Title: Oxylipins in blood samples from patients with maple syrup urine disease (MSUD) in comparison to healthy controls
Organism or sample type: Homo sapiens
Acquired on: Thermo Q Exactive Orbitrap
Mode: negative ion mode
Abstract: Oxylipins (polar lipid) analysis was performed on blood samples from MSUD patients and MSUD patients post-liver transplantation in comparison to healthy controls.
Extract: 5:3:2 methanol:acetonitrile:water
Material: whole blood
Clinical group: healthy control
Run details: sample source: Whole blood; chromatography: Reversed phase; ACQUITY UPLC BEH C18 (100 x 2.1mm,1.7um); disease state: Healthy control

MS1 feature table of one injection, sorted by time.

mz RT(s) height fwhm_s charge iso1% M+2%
504.310 252 1.2e5 5 1 31 -
512.201 252 7.1e4 2 - - -
648.389 252 8.7e4 3 1 39 -
363.255 253 3.3e5 9 1 22 -
248.960 253 1.2e5 96 - - -
482.289 253 9.4e4 2 1 34 -
522.321 253 5.6e4 5 - - -
116.920 253 1.5e5 202 - - -
317.212 253 1.5e5 5 1 24 -
540.294 253 9.8e4 3 1 26 -
507.224 253 2.1e5 2 1 29 -
383.242 253 6.9e4 2 - - -
319.228 254 3.4e5 3 1 22 -
183.138 254 1.1e5 2 - - -
305.249 254 6.7e4 2 - - -
586.316 254 2.3e5 2 - - -
494.349 254 8.6e4 2 - - -
597.022 255 5.8e4 2 - - -
339.216 256 6.5e4 11 - - -
520.305 256 6.3e4 4 - - -
437.268 256 5.9e4 3 - - -
392.149 256 5.5e4 2 - - -
479.284 256 2.9e5 3 1 31 -
542.290 256 1.5e5 3 1 29 -
215.165 256 8.4e4 4 - - -
341.212 256 5.7e4 2 - - -
612.292 256 5.5e4 3 - - -
492.355 256 5.4e4 3 - - -
299.223 257 1.3e5 3 1 19 -
207.175 257 1.0e5 3 - - -
580.287 257 9.8e4 3 1 31 -
251.165 257 9.8e4 3 - - -
431.140 257 6.8e4 4 - - -
301.239 257 3.0e5 3 1 19 -
307.159 257 2.4e5 3 1 14 52
195.138 257 2.0e5 2 1 14 -
398.328 257 1.6e5 3 1 25 -
466.258 257 9.8e4 6 1 20 -
135.049 257 6.3e4 78 - - -
144.102 258 3.9e5 3 1 8 -
400.344 258 3.1e5 3 1 25 -
188.092 258 3.0e5 3 1 10 -
552.376 258 2.3e5 2 1 28 -
580.309 258 1.7e5 3 1 33 -
434.304 258 1.6e5 2 1 24 27
323.221 258 1.5e5 3 1 21 -
229.181 258 1.2e5 7 - - -
558.314 258 9.6e4 3 1 44 -
574.292 258 9.6e4 3 - - -
502.293 258 9.2e4 3 1 33 -
363.216 258 4.7e5 5 - - -
415.318 258 2.2e5 3 1 25 -
694.563 258 7.9e4 2 - - -
143.011 258 6.8e4 148 - - -
540.295 258 1.3e5 3 1 25 -
307.228 258 1.2e5 6 1 24 -
361.200 258 9.5e4 3 - - -
499.267 258 7.7e4 3 - - -
364.227 259 4.2e5 3 - - -
277.181 259 8.7e4 3 - - -
654.303 259 1.5e5 2 1 31 -
352.117 259 5.9e4 2 - - -
576.287 259 5.8e4 3 - - -
385.200 259 8.0e4 2 - - -
316.948 259 6.0e4 88 - - -
291.161 260 7.4e4 7 - - -
365.270 260 6.9e4 7 - - -
283.228 260 1.8e5 3 1 19 -
453.322 260 1.5e5 3 - - -
333.136 260 1.1e5 3 - - -
387.216 261 2.3e5 3 1 27 -
277.217 261 7.8e4 3 - - -
431.203 261 6.9e4 5 - - -
424.247 261 3.2e5 2 1 24 -
365.141 261 1.9e5 7 1 21 -
301.217 261 1.4e5 3 - - -
720.579 261 6.8e4 2 1 52 -
364.219 261 5.9e4 2 - - -
144.102 261 3.5e5 3 - - -
327.254 261 2.9e5 6 1 23 -
426.359 261 2.5e5 3 1 32 -
578.391 261 2.4e5 3 1 32 -
606.324 261 1.9e5 3 1 26 -
424.344 261 1.7e5 3 1 34 -
460.320 261 1.7e5 3 1 33 29
349.236 261 1.3e5 3 - - -
584.329 261 9.9e4 3 1 46 -
600.307 261 9.6e4 3 1 29 -
528.308 261 9.0e4 3 - - -
183.011 261 7.1e4 7 - - -
294.216 262 4.8e5 3 - - -
221.154 262 1.6e5 8 - - -
566.251 262 1.4e5 3 1 37 -
525.326 262 1.1e5 3 1 31 -
564.264 262 7.6e4 3 - - -
584.230 262 5.4e4 2 - - -
452.278 263 3.6e5 3 1 25 -
502.271 263 3.0e5 3 1 27 35
648.275 263 1.3e5 3 1 35 -
149.008 263 1.1e5 3 - - -
626.280 263 6.2e4 3 - - -
343.228 263 2.9e5 3 1 25 -
166.039 263 5.7e4 3 - - -
207.139 264 3.0e5 3 1 16 -
394.237 264 1.1e5 3 - - -
630.303 264 1.1e5 3 1 30 -
481.354 264 8.7e4 4 - - -
764.546 264 6.3e4 2 - - -
474.263 264 4.1e5 5 1 28 -
540.295 264 2.7e5 3 1 25 -
449.255 264 2.5e5 3 - - -
453.323 264 2.1e5 3 1 26 -
433.219 264 1.5e5 3 1 23 -
427.202 264 1.0e5 3 - - -
128.009 264 9.8e4 165 - - -
321.174 264 9.3e4 4 - - -
542.252 264 8.3e4 3 - - -
566.289 264 8.0e4 5 1 42 -
556.326 264 7.3e4 3 - - -
411.225 264 6.1e4 3 - - -
250.145 265 1.8e5 3 1 18 -
373.045 265 1.8e5 3 1 26 18
333.220 265 8.0e4 3 - - -
311.259 265 7.3e4 3 - - -
458.349 265 6.6e4 3 1 34 -
355.203 265 5.8e4 4 - - -
480.310 265 6.7e4 2 - - -
604.364 266 7.0e4 5 1 37 -
233.154 266 6.2e4 3 - - -
211.170 267 5.6e4 4 - - -
612.331 267 3.6e5 3 1 32 8
492.235 267 1.8e5 3 1 24 -
476.979 267 2.3e5 3 - - -
387.216 267 1.7e5 4 1 26 -
496.364 267 6.0e4 3 - - -
392.977 268 1.3e5 2 - - -
468.273 268 1.2e5 3 1 28 -
456.973 268 6.4e4 3 - - -
606.303 269 4.1e5 3 1 26 -
313.239 269 2.7e5 4 1 21 -
478.294 269 1.9e5 3 1 33 -
528.287 269 1.7e5 4 1 26 33
674.291 269 8.3e4 3 - - -
563.016 269 6.9e4 2 - - -
699.846 269 5.5e4 5 2 68 -
452.279 269 4.9e5 3 1 24 -
269.249 269 5.6e4 3 - - -
368.148 270 6.1e4 3 - - -
656.319 270 3.1e5 3 1 34 -
578.302 270 1.3e5 3 1 40 38
538.280 270 1.1e5 3 1 22 -
528.310 270 9.3e4 3 - - -
271.228 270 3.9e5 3 1 18 -
421.296 270 1.3e5 3 1 28 -
375.291 270 5.9e4 3 - - -
277.145 271 2.7e5 3 1 20 -
345.244 271 2.0e5 11 - - -
680.319 271 2.2e5 3 1 36 -
570.322 271 1.0e5 7 1 37 -
592.266 271 1.0e5 3 1 32 -
602.302 271 1.0e5 3 1 31 27
624.313 271 9.3e4 3 1 25 -
341.270 271 8.2e4 3 - - -
552.310 271 6.5e4 3 - - -
594.303 271 6.3e4 3 - - -
229.181 272 6.0e4 3 - - -
554.302 272 4.8e5 3 1 29 27
616.295 272 1.2e5 2 1 31 -
678.311 272 8.2e4 3 - - -
636.261 272 6.8e4 3 - - -
622.290 272 6.5e4 2 - - -
608.357 272 5.4e4 2 - - -
504.310 272 3.9e5 2 1 20 -
540.294 272 2.3e5 3 1 25 -
700.306 272 1.9e5 3 1 33 -
185.154 272 1.5e5 3 - - -
509.294 272 1.4e5 3 1 36 -
255.088 272 1.3e5 41 - - -
694.289 272 9.0e4 3 - - -
480.310 272 6.6e4 2 - - -
321.174 272 6.6e4 5 - - -
784.478 272 6.1e4 9 - - -
321.244 273 2.7e5 8 1 26 -
720.332 273 1.7e5 3 1 46 -
518.250 273 1.5e5 2 1 25 -
323.169 273 1.3e5 15 1 24 -
787.497 273 7.4e4 12 - - -
411.224 273 6.2e4 3 - - -
576.188 273 5.4e4 3 - - -
698.475 274 1.9e5 2 1 41 -
433.218 274 1.7e5 3 1 24 -
427.201 274 1.2e5 3 - - -
476.219 274 1.1e5 2 - - -
333.220 274 9.6e4 3 - - -
405.286 274 8.7e4 3 - - -
462.204 274 6.5e4 3 - - -
560.210 274 5.4e4 3 - - -
514.216 274 3.0e5 3 1 21 -
676.493 274 2.7e5 2 1 39 -
508.199 274 1.9e5 3 1 27 -
779.473 274 1.7e5 2 1 47 -
492.222 274 1.4e5 3 1 44 -
436.200 274 1.3e5 3 - - -
343.249 274 9.5e4 3 - - -
476.207 274 7.3e4 3 - - -
595.495 274 6.9e4 2 - - -
478.167 274 6.8e4 3 - - -
414.219 274 6.1e4 3 - - -
206.942 274 6.0e4 110 - - -
617.477 274 5.9e4 1 - - -
113.925 274 5.3e4 82 - - -
100.932 275 5.3e5 195 - - -
523.310 275 3.1e5 3 1 33 -
363.216 275 2.0e5 3 - - -
408.252 275 2.0e5 3 1 25 -
303.233 275 1.2e5 3 - - -
305.176 275 1.0e5 6 - - -
403.271 275 9.0e4 3 - - -
325.238 275 6.8e4 11 - - -
477.322 275 6.6e4 5 - - -
528.309 275 3.9e5 3 1 36 9
468.273 275 2.1e5 3 - - -
640.295 275 1.6e5 3 1 34 -
734.369 275 1.4e5 3 1 37 -
702.311 275 1.2e5 3 1 36 -
660.259 275 1.2e5 3 1 47 -
690.418 275 8.5e4 2 1 43 -
632.357 275 6.7e4 2 - - -
494.289 275 6.4e4 3 - - -
724.306 275 1.9e5 2 1 30 -
614.347 275 1.5e5 2 1 41 -
718.289 275 7.6e4 3 - - -
592.266 276 4.1e5 2 1 30 -
243.196 276 3.4e5 3 1 16 -
498.321 276 7.5e4 2 - - -
646.290 276 5.9e4 3 - - -
236.930 276 5.5e4 94 - - -
493.336 276 4.4e5 12 - - -
379.156 276 3.6e5 4 1 19 -
438.263 276 2.3e5 3 1 22 -
183.012 276 1.7e5 8 - - -
101.932 276 8.5e4 50 - - -
131.914 276 8.3e4 121 - - -
566.251 276 6.1e4 3 - - -
279.164 276 4.8e5 4 1 16 -
619.289 277 4.5e5 3 1 30 8
648.292 277 8.5e4 3 - - -
479.338 277 6.4e4 9 - - -
200.939 277 5.8e4 113 - - -
684.287 277 5.6e4 2 - - -
700.306 277 4.0e5 3 1 29 -
678.311 277 2.1e5 3 1 48 27
694.289 277 1.9e5 3 1 39 -
279.233 277 1.8e5 3 1 19 -
553.326 277 1.6e5 3 1 22 -
622.290 277 1.6e5 3 1 30 39
520.268 277 1.4e5 3 1 30 -
466.294 277 1.3e5 3 1 32 -
507.320 277 1.1e5 3 1 27 -
516.287 277 1.0e5 3 1 31 31
507.745 277 9.0e4 2 2 66 -
762.276 277 6.3e4 2 - - -
594.340 277 6.0e4 2 - - -
581.321 277 5.3e4 2 - - -
616.295 278 3.7e5 3 1 30 -
205.159 278 2.5e5 3 1 15 -
608.357 278 1.7e5 3 1 31 -
594.303 278 1.6e5 3 1 22 -
494.339 278 1.4e5 13 - - -
141.084 278 1.0e5 3 - - -
452.279 278 8.7e4 3 - - -
768.294 278 6.0e4 3 - - -
345.244 278 3.1e5 3 1 27 -
363.254 278 8.3e4 3 1 27 -
595.287 278 7.7e4 3 1 39 -
650.949 278 6.4e4 9 - - -
675.347 278 1.2e5 4 1 53 -
139.006 279 1.3e5 111 - - -
538.279 279 9.0e4 3 - - -
203.940 279 6.0e4 109 - - -
319.228 279 5.2e5 3 1 23 -
408.252 279 2.3e5 3 - - -
525.330 279 8.4e4 3 - - -
746.348 279 7.0e4 3 - - -
528.273 279 6.0e4 3 - - -
173.045 279 5.3e4 102 - - -
636.256 280 4.0e5 3 1 33 -
421.227 280 2.9e5 3 1 21 -
630.236 280 2.0e5 2 1 39 -
598.251 280 1.9e5 2 1 24 -
558.237 280 1.7e5 2 1 32 31
656.022 280 1.7e5 2 - - -
303.233 280 1.7e5 3 1 23 -
614.259 280 1.7e5 2 1 51 -
600.204 280 1.4e5 3 1 43 -
125.070 280 1.1e5 2 - - -
584.240 280 1.1e5 2 - - -
620.230 280 8.2e4 2 - - -
704.242 280 8.1e4 3 - - -
691.001 280 6.7e4 15 - - -
698.225 280 5.6e4 2 - - -
397.227 280 4.8e5 3 1 18 -
489.359 280 1.7e5 3 1 28 -
540.294 280 1.4e5 4 - - -
420.252 280 9.8e4 2 - - -
692.001 280 7.0e4 36 - - -
529.304 280 5.5e4 3 - - -
614.347 280 5.3e5 3 1 36 8
321.244 280 2.2e5 6 - - -
317.212 281 3.3e5 3 1 25 -
441.253 281 2.2e5 3 1 23 -
485.279 281 1.2e5 3 1 23 -
410.268 281 9.9e4 3 1 32 -
324.263 281 1.4e5 5 - - -
339.254 281 9.9e4 6 - - -
381.205 281 6.0e4 3 - - -
540.352 282 3.6e5 3 1 30 -
566.250 282 2.2e5 2 1 33 -
144.102 282 1.5e5 3 - - -
428.375 282 1.2e5 3 - - -
580.407 282 1.2e5 2 - - -
188.092 282 8.9e4 3 - - -
426.359 282 7.9e4 3 - - -
462.336 282 7.6e4 3 - - -
351.254 282 6.4e4 6 - - -
608.340 282 6.2e4 3 - - -
612.254 282 1.8e5 2 - - -
692.996 282 1.4e5 47 - - -
329.270 282 1.0e5 3 1 23 -
606.237 282 1.0e5 2 - - -
570.285 282 9.9e4 2 1 35 -
506.250 282 9.4e4 3 1 44 -
534.237 282 8.5e4 2 - - -
687.277 282 7.3e4 3 1 50 -
658.334 282 6.8e4 3 - - -
695.372 282 6.8e4 3 1 62 -
510.319 282 6.7e4 3 - - -
576.204 282 6.3e4 2 - - -
574.253 282 5.3e4 3 - - -
283.228 282 1.9e5 6 1 20 -
479.302 283 6.1e4 3 - - -
322.247 283 5.6e4 5 - - -
269.212 284 3.7e5 4 1 19 -
552.331 284 3.2e5 3 1 27 -
450.263 284 2.5e5 3 1 26 -
454.294 284 2.2e5 3 1 26 -
516.232 284 1.8e5 3 1 21 -
761.522 284 1.7e5 2 1 40 -
528.274 284 1.1e5 2 1 27 -
341.212 284 1.0e5 3 - - -
510.216 284 9.2e4 3 - - -
494.238 284 8.4e4 3 - - -
494.289 284 7.3e4 4 - - -
509.331 284 6.6e4 3 - - -
520.268 284 4.8e5 3 1 29 -
696.410 284 5.3e4 4 - - -
392.258 284 4.3e5 3 1 22 -
271.228 284 2.1e5 3 1 19 -
555.273 284 7.1e4 3 - - -
662.270 284 6.9e4 3 1 61 -
595.289 285 4.9e5 3 1 27 6
594.282 285 4.5e5 3 - - -
235.170 285 1.8e5 3 - - -
498.380 285 6.5e4 3 - - -
284.223 285 6.3e4 3 - - -
664.384 285 1.3e5 3 1 40 -
538.315 285 8.9e4 3 1 24 -
636.353 285 6.0e4 4 - - -
694.394 286 7.7e4 5 1 34 -
447.312 286 5.4e4 4 - - -
325.275 286 2.6e5 3 - - -
676.306 286 3.8e5 4 1 36 -
592.297 286 3.1e5 3 1 31 -
502.295 286 3.0e5 3 1 24 -
612.261 286 2.0e5 3 1 38 -
598.290 286 1.6e5 4 1 31 27
584.357 286 1.4e5 3 1 42 -
737.419 286 1.3e5 2 1 44 -
624.292 286 7.9e4 3 - - -
744.294 286 7.6e4 4 - - -
794.591 286 6.8e4 2 - - -
541.291 286 6.3e4 3 - - -
722.299 286 5.8e4 3 1 39 -
495.747 286 5.7e4 3 - - -
660.288 286 5.7e4 3 - - -
654.310 287 2.4e5 3 1 38 19
670.290 287 1.8e5 4 1 31 -
339.291 287 1.7e5 3 1 22 -
135.084 287 9.6e4 3 - - -
570.284 287 3.0e5 3 1 35 -
345.211 287 1.5e5 7 1 28 -
415.322 287 1.4e5 3 1 27 -
323.259 287 1.3e5 4 1 24 -
447.064 287 1.2e5 3 1 34 20
461.328 287 8.4e4 6 1 30 -
554.288 287 8.2e4 3 1 37 -
466.310 287 5.4e4 5 - - -
720.447 288 8.7e4 3 1 35 -
738.277 288 6.7e4 4 - - -
523.363 288 6.7e4 3 - - -
